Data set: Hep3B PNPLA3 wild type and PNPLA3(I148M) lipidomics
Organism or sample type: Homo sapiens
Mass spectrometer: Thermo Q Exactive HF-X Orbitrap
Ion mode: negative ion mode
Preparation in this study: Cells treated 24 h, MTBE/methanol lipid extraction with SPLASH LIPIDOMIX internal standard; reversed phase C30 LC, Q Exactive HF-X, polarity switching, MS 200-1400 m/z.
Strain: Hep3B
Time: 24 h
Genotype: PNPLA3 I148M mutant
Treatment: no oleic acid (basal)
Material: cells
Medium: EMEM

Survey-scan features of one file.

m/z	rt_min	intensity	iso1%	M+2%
304.9140	12.43	5.6e4	-	-
946.5800	12.44	2.4e5	-	-
713.5125	12.44	1.5e5	-	-
1207.7687	12.44	1.0e5	-	-
227.0922	12.44	4.9e4	-	-
762.5664	12.46	2.6e5	46	-
948.5921	12.46	2.2e5	45	-
219.8782	12.46	5.6e4	-	-
1509.1571	12.47	3.0e5	84	-
1614.1656	12.49	3.0e5	-	-
1500.1005	12.49	2.5e5	56	-
914.5347	12.49	2.0e5	-	-
481.4622	12.49	1.5e5	-	-
249.9778	12.49	1.5e5	-	-
1535.1723	12.50	3.5e5	63	-
1639.1719	12.50	2.8e5	92	72
1588.1542	12.50	2.0e5	59	-
562.5197	12.50	1.3e5	-	-
908.5199	12.51	3.3e5	50	-
796.5481	12.51	2.7e5	-	-
717.5280	12.51	2.1e5	-	-
785.9446	12.51	2.0e5	-	-
1606.1234	12.54	3.3e5	75	46
1647.1416	12.57	3.7e5	84	-
1526.1122	12.57	3.7e5	67	-
918.5545	12.59	3.4e5	-	-
744.5197	12.59	2.2e5	-	-
769.5453	12.59	2.0e5	-	-
1524.1000	12.60	3.3e5	-	-
201.3945	12.60	3.1e5	-	-
201.3999	12.60	2.6e5	-	-
302.8299	12.62	2.2e5	-	-
940.5505	12.63	2.5e5	-	-
1659.1595	12.67	2.2e5	65	-
823.6578	12.69	2.6e5	-	-
837.6105	12.69	2.4e5	-	-
207.6480	12.69	2.0e5	-	-
888.5365	12.70	2.5e5	-	-
831.0459	12.70	2.3e5	-	-
830.1418	12.72	2.3e5	-	-
793.6295	12.72	2.1e5	-	-
207.6530	12.72	1.7e5	-	-
649.5144	12.73	2.8e5	-	-
960.5511	12.74	2.5e5	-	-
1658.1552	12.74	2.4e5	-	-
760.5149	12.74	2.1e5	-	-
214.1344	12.74	1.4e5	-	-
888.5757	12.76	3.1e5	-	-
1624.1413	12.76	1.2e5	-	-
1479.1089	12.77	2.5e5	-	-
652.5138	12.77	2.1e5	-	-
481.4620	12.79	1.2e5	-	-
722.1474	12.80	1.9e5	-	-
302.8315	12.80	1.5e5	-	-
249.9777	12.80	1.0e5	-	-
1482.0499	12.82	1.6e5	-	-
846.4803	12.83	2.5e5	-	-
1571.1066	12.83	1.6e5	-	-
803.6191	12.83	1.5e5	-	-
716.8686	12.85	2.4e5	-	-
710.9679	12.85	2.1e5	-	-
748.4696	12.86	2.9e5	-	-
425.3998	12.86	1.5e5	-	-
749.4889	12.86	1.3e5	-	-
281.2490	12.88	1.7e5	-	-
856.5294	12.89	1.8e5	-	-
1641.1851	12.89	1.5e5	-	-
736.6798	12.90	3.1e5	-	-
214.4199	12.90	2.8e5	-	-
743.1662	12.90	1.8e5	-	-
737.6707	12.90	1.8e5	-	-
1508.0660	12.90	1.5e5	93	-
826.5010	12.92	2.0e5	-	-
878.5131	12.92	1.9e5	80	-
782.5627	12.92	1.4e5	-	-
716.8897	12.92	9.5e4	-	-
742.9296	12.93	2.5e5	-	-
1174.2919	12.93	1.8e5	103	-
1615.1706	12.93	1.5e5	-	-
866.5821	12.93	1.4e5	-	-
862.5602	12.95	3.7e5	-	-
922.5793	12.95	3.4e5	-	-
1009.9043	12.95	2.2e5	-	-
816.5717	12.96	2.6e5	-	-
861.5450	12.96	1.9e5	-	-
762.5295	12.96	1.6e5	-	-
582.5294	12.98	2.8e5	-	-
834.4811	13.02	1.9e5	-	-
1500.1000	13.03	2.3e5	-	-
302.8288	13.03	2.1e5	-	-
902.5151	13.05	3.8e5	53	-
850.5004	13.05	3.2e5	-	-
303.2326	13.05	2.4e5	-	-
1075.8835	13.05	2.0e5	-	-
1555.1405	13.05	1.9e5	-	-
302.8339	13.05	1.2e5	-	-
731.6205	13.06	1.7e5	-	-
1562.1062	13.08	2.8e5	-	-
585.5285	13.08	2.6e5	-	-
664.5144	13.08	2.0e5	-	-
481.3319	13.09	2.3e5	-	-
425.4000	13.09	1.5e5	-	-
439.4154	13.11	2.4e5	-	-
473.2824	13.11	1.9e5	-	-
813.5500	13.11	1.8e5	-	-
964.4856	13.11	1.3e5	-	-
716.5612	13.11	1.2e5	-	-
652.5129	13.12	1.7e5	60	-
1327.8100	13.12	1.5e5	61	-
710.6513	13.12	1.3e5	-	-
784.5117	13.14	2.3e5	-	-
802.6135	13.14	7.5e4	-	-
239.0922	13.14	5.7e4	-	-
878.5903	13.15	1.0e5	-	-
578.5154	13.15	1.0e5	-	-
762.5283	13.15	7.6e4	-	-
827.6285	13.15	6.3e4	-	-
804.6463	13.16	1.1e5	-	-
808.5861	13.16	9.7e4	-	-
923.5827	13.16	9.6e4	-	-
1565.1560	13.16	7.7e4	-	-
219.8782	13.16	5.1e4	-	-
777.6112	13.18	3.6e5	44	13
704.5226	13.18	2.5e5	47	-
940.5506	13.18	1.5e5	56	-
925.5982	13.18	1.4e5	-	-
874.5700	13.18	1.2e5	-	-
866.5821	13.18	7.3e4	-	-
297.1530	13.18	6.9e4	-	-
297.1621	13.18	6.0e4	-	-
201.1488	13.18	4.7e4	-	-
934.5344	13.19	1.3e5	51	-
1590.1660	13.19	1.2e5	99	44
846.5475	13.19	1.2e5	-	-
834.6021	13.19	1.1e5	-	-
831.0369	13.19	6.7e4	-	-
822.5643	13.19	6.6e4	-	-
207.0883	13.19	5.8e4	-	-
960.5510	13.21	1.3e5	-	-
817.5755	13.21	8.7e4	-	-
904.5267	13.21	5.6e4	-	-
248.9526	13.21	5.0e4	-	-
407.1685	13.21	5.0e4	-	-
285.2071	13.21	3.9e4	-	-
830.6847	13.22	1.1e5	-	-
830.1579	13.22	6.9e4	172	-
914.5514	13.22	5.5e4	-	-
207.6481	13.22	5.1e4	-	-
838.5976	13.24	1.0e5	-	-
1532.0798	13.24	5.1e4	-	-
297.2433	13.24	4.5e4	-	-
1570.1055	13.24	4.2e4	-	-
856.5288	13.25	1.9e5	-	-
826.5014	13.25	1.2e5	-	-
1530.1373	13.25	1.1e5	-	-
214.4131	13.25	1.1e5	-	-
230.9858	13.25	4.8e4	-	-
872.4976	13.27	2.8e5	52	-
1502.1157	13.27	1.6e5	101	60
843.5448	13.27	9.6e4	-	-
743.6050	13.27	9.5e4	-	-
804.1604	13.27	5.3e4	-	-
730.5018	13.27	5.2e4	-	-
743.8974	13.27	4.3e4	-	-
1379.8418	13.28	2.7e5	82	37
1486.0831	13.28	2.4e5	80	44
742.1724	13.28	1.3e5	49	-
751.5462	13.28	8.2e4	-	-
821.5661	13.28	7.7e4	-	-
1044.8551	13.28	7.1e4	-	-
1509.0716	13.28	5.8e4	-	-
1221.7840	13.28	5.5e4	-	-
474.2856	13.28	5.4e4	-	-
216.8792	13.28	5.4e4	-	-
1192.7567	13.29	3.4e5	68	29
1529.1344	13.29	2.1e5	-	-
762.6002	13.29	2.1e5	49	-
732.5482	13.29	1.9e5	-	-
946.5014	13.29	1.2e5	40	-
857.5329	13.29	1.0e5	-	-
736.6817	13.29	1.0e5	-	-
940.4851	13.29	9.7e4	67	-
748.4676	13.29	9.4e4	-	-
222.8778	13.29	8.2e4	-	-
757.6460	13.29	7.0e4	-	-
411.3842	13.29	6.8e4	-	-
737.6729	13.29	6.7e4	-	-
1596.1143	13.29	6.6e4	76	-
839.6038	13.29	5.7e4	-	-
748.6162	13.29	4.8e4	-	-
864.6113	13.29	4.4e4	-	-
283.1916	13.29	4.1e4	-	-
210.9688	13.29	3.9e4	-	-
799.5293	13.29	3.9e4	-	-
853.6438	13.31	2.6e5	54	18
1617.1857	13.31	7.8e4	46	-
1008.4732	13.31	7.0e4	-	-
1028.5366	13.31	5.8e4	-	-
727.6012	13.31	5.6e4	-	-
801.5725	13.32	2.4e5	-	-
